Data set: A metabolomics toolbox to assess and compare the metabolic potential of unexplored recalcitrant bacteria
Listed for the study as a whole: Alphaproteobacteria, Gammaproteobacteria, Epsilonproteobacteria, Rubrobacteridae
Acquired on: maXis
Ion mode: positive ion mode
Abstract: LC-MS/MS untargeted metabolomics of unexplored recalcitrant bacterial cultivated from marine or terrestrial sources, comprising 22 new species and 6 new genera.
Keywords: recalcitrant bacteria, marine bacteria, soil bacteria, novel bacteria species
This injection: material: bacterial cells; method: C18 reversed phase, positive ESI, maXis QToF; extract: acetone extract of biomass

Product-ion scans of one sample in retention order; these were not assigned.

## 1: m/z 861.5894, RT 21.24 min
mz,intensity
551.3018,1
623.3239,1
861.5887,100

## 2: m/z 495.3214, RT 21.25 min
mz,intensity
226.9521,1
495.3210,100

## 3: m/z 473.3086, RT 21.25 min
mz,intensity
311.2935,1
473.3075,100

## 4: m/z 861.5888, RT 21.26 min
mz,intensity
551.3027,1
623.3231,1
861.5892,100

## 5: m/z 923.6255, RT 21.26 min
mz,intensity
639.3554,2
640.3578,1
921.5941,5
923.6270,100

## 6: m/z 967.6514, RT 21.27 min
mz,intensity
683.3816,2
684.3838,1
965.6360,3
967.6522,100

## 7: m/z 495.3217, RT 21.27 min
mz,intensity
226.9517,1
495.3207,100

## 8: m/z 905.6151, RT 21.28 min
mz,intensity
90.9766,1
226.9507,1
595.3271,1
596.3309,1
667.3470,1
905.6143,100

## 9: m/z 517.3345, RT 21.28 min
mz,intensity
311.2943,1
514.9886,1
517.3335,100

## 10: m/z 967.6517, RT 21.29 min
mz,intensity
683.3811,2
684.3835,1
965.6208,5
967.6513,100

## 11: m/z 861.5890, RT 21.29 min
mz,intensity
551.3020,1
623.3236,1
859.5728,1
861.5885,100

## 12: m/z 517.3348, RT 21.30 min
mz,intensity
311.2940,1
517.3342,100
